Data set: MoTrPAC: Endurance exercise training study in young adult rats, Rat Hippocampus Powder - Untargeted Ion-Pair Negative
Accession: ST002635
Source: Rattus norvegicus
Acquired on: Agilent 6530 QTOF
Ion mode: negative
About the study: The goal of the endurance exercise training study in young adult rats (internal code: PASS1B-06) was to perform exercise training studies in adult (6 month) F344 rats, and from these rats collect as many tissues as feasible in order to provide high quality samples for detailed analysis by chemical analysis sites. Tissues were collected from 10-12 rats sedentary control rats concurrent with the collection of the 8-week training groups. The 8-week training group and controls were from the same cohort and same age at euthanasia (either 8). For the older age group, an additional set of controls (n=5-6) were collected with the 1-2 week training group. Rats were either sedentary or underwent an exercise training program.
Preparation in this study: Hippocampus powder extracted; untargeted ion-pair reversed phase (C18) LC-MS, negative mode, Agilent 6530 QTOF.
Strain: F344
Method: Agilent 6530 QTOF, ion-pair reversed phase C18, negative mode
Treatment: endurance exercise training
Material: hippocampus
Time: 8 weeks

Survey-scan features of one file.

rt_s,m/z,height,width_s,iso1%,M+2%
486,1124.088,1.4e3,5,-,-
486,776.043,1.3e3,4,-,-
486,1140.101,1.3e3,5,-,-
486,1196.078,1.2e3,4,-,-
486,542.024,1.2e3,9,-,-
486,1144.089,1.0e3,7,-,-
487,917.050,1.8e3,6,-,-
487,854.051,1.3e3,6,-,-
488,721.056,1.6e3,9,-,-
488,1084.118,1.3e3,4,-,-
488,911.027,1.0e3,8,-,-
488,1047.123,9.9e2,8,-,-
489,699.074,2.7e3,8,30,-
490,217.003,1.2e3,8,-,-
491,463.008,1.3e3,7,-,-
492,505.001,1.4e3,20,-,-
495,463.012,1.6e3,15,-,-
500,134.048,1.3e3,5,-,-
500,381.011,1.2e3,8,-,-
503,611.143,1.1e3,11,-,-
503,422.998,1.1e3,23,-,-
507,130.944,1.6e3,16,-,-
508,59.015,3.2e3,6,-,-
508,116.928,1.0e3,20,-,-
509,709.118,4.3e3,17,-,-
509,529.004,2.4e3,4,-,-
509,749.039,1.6e3,13,-,-
509,608.028,1.5e3,4,-,-
510,1065.170,4.8e3,11,-,-
510,1100.117,4.7e3,14,46,-
510,1079.136,4.6e3,14,-,-
510,429.062,3.8e3,14,34,-
510,526.028,3.3e3,15,-,-
510,1098.098,2.7e3,11,36,-
510,1097.102,2.0e3,13,-,-
510,814.075,1.6e3,15,-,-
510,795.060,1.4e3,4,-,-
510,1162.077,1.2e3,6,-,-
510,505.047,1.2e3,6,-,-
510,815.023,1.2e3,4,-,-
511,1059.156,3.5e3,9,-,-
511,1056.185,3.4e3,13,-,-
511,1070.649,3.1e3,11,-,-
511,368.038,2.8e3,15,-,-
511,62.333,2.5e3,8,-,-
511,885.625,2.1e3,9,-,-
511,707.136,1.9e3,8,-,-
511,81.931,1.8e3,6,-,-
511,64.746,1.7e3,7,-,-
511,102.303,1.5e3,6,-,-
511,319.038,1.4e3,8,-,-
511,52.854,1.4e3,9,-,-
511,63.132,1.4e3,8,-,-
511,84.148,1.1e3,5,-,-
512,60.117,3.5e3,6,-,-
512,62.227,2.2e3,8,-,-
512,79.385,2.0e3,5,-,-
512,100.742,1.9e3,5,-,-
512,89.650,1.7e3,5,-,-
512,75.137,1.6e3,4,-,-
512,79.438,1.4e3,7,-,-
512,666.103,1.3e3,11,-,-
512,75.091,1.3e3,4,-,-
512,62.492,1.2e3,7,-,-
512,90.860,1.1e3,7,-,-
512,1140.106,1.1e3,10,-,-
512,1013.162,1.1e3,8,-,-
512,211.001,1.0e3,8,-,-
513,60.009,4.1e3,5,-,-
513,59.880,3.6e3,6,-,-
513,61.115,3.5e3,6,-,-
513,59.908,3.4e3,5,-,-
513,61.062,3.2e3,6,-,-
513,60.038,3.1e3,5,-,-
513,61.697,3.0e3,7,-,-
513,61.167,2.9e3,7,-,-
513,59.802,2.9e3,7,-,-
513,124.244,2.6e3,5,-,-
513,80.507,2.5e3,6,-,-
513,79.266,2.3e3,6,-,-
513,61.221,2.3e3,7,-,-
513,89.744,2.3e3,5,-,-
513,59.854,2.2e3,5,-,-
513,61.776,2.1e3,7,-,-
513,80.565,2.0e3,6,-,-
513,80.684,1.9e3,6,-,-
513,89.836,1.9e3,5,-,-
513,61.855,1.9e3,7,-,-
513,102.239,1.9e3,5,-,-
513,100.808,1.9e3,5,-,-
513,61.537,1.8e3,8,-,-
513,126.578,1.6e3,7,-,-
513,125.728,1.6e3,6,-,-
513,124.457,1.5e3,5,-,-
513,102.172,1.5e3,6,-,-
513,60.906,1.4e3,8,-,-
513,80.743,1.4e3,4,-,-
513,81.751,1.3e3,5,-,-
513,718.109,1.3e3,12,-,-
513,107.632,1.2e3,6,-,-
513,124.180,1.2e3,5,-,-
513,74.275,1.2e3,4,-,-
513,60.747,1.2e3,5,-,-
513,108.578,1.2e3,6,-,-
513,83.068,1.1e3,6,-,-
514,61.616,2.8e3,7,-,-
514,1059.659,2.6e3,9,-,-
514,91.792,2.3e3,6,-,-
514,62.280,2.2e3,7,-,-
514,61.009,2.2e3,6,-,-
514,62.174,2.1e3,8,-,-
514,63.293,2.0e3,8,-,-
514,80.445,1.8e3,6,-,-
514,1057.188,1.7e3,12,-,-
514,75.178,1.5e3,4,-,-
514,61.272,1.4e3,5,-,-
514,75.261,1.3e3,7,-,-
514,103.610,1.3e3,7,-,-
514,81.990,1.2e3,7,-,-
514,125.940,1.2e3,6,-,-
515,1096.102,4.5e3,11,-,-
515,888.633,4.1e3,9,72,-
515,1070.151,4.1e3,11,46,-
515,1160.139,3.3e3,11,46,-
515,63.454,3.1e3,9,-,-
515,78.961,2.5e3,10,-,-
515,81.872,2.3e3,6,-,-
515,83.125,2.2e3,6,-,-
515,1077.181,1.8e3,10,-,-
515,793.048,1.7e3,13,-,-
515,91.700,1.7e3,6,-,-
515,576.075,1.6e3,11,-,-
515,588.152,1.5e3,7,-,-
515,63.616,1.5e3,8,-,-
515,63.507,1.5e3,7,-,-
515,62.386,1.5e3,8,-,-
515,1060.160,1.5e3,8,-,-
515,63.534,1.4e3,7,-,-
515,128.931,1.3e3,6,-,-
515,51.227,1.1e3,8,-,-
515,1066.174,1.1e3,12,-,-
515,90.766,1.1e3,6,-,-
515,53.004,1.1e3,8,-,-
515,472.086,1.0e3,11,-,-
515,91.983,1.0e3,7,-,-
515,62.973,1.0e3,6,-,-
516,1081.139,3.9e3,11,45,-
516,899.624,2.7e3,12,114,-
516,886.125,2.5e3,9,-,-
516,1081.641,2.5e3,12,73,-
516,67.032,1.7e3,10,-,-
516,65.233,1.7e3,9,-,-
516,65.396,1.4e3,8,-,-
516,64.583,1.4e3,5,-,-
516,507.020,1.3e3,14,-,-
516,65.070,1.1e3,7,-,-
516,65.312,1.1e3,11,-,-
516,65.560,1.0e3,7,-,-
516,64.258,9.9e2,6,-,-
517,450.041,4.8e3,15,19,-
517,504.046,3.7e3,14,-,-
517,794.061,3.5e3,14,-,-
517,1182.123,3.2e3,7,52,-
517,896.618,2.9e3,9,62,-
517,1084.646,2.8e3,6,-,-
517,797.103,2.5e3,14,-,-
517,1118.084,2.5e3,7,-,-
517,942.111,2.2e3,5,59,-
517,1080.139,2.1e3,12,-,-
517,835.057,2.0e3,11,-,-
517,670.092,1.9e3,12,-,-
517,461.997,1.9e3,14,-,-
517,453.015,1.6e3,13,-,-
517,809.058,1.5e3,11,-,-
517,1092.131,1.4e3,11,-,-
517,907.610,1.2e3,4,81,-
517,466.014,1.1e3,12,-,-
517,884.288,1.1e3,6,-,-
518,813.074,4.7e3,14,-,-
518,606.085,4.5e3,14,-,-
518,1163.104,3.3e3,7,41,-
518,731.078,2.8e3,11,-,-
518,1106.126,2.6e3,9,51,-
518,819.086,2.5e3,9,-,-
518,816.047,2.3e3,16,-,-
518,608.030,2.2e3,8,-,-
518,915.110,1.8e3,7,-,-
518,1122.112,1.7e3,9,-,-
518,815.032,1.3e3,10,-,-
518,953.145,1.3e3,13,-,-
518,583.227,1.1e3,5,-,-
518,1102.119,1.1e3,13,-,-
519,532.044,4.4e3,9,19,-
519,535.019,3.2e3,8,-,-
519,1185.093,2.4e3,7,-,-
519,853.218,2.1e3,6,-,-
519,568.046,1.7e3,5,-,-
519,937.092,1.6e3,4,-,-
519,586.050,1.4e3,13,-,-
519,1191.103,1.2e3,5,-,-
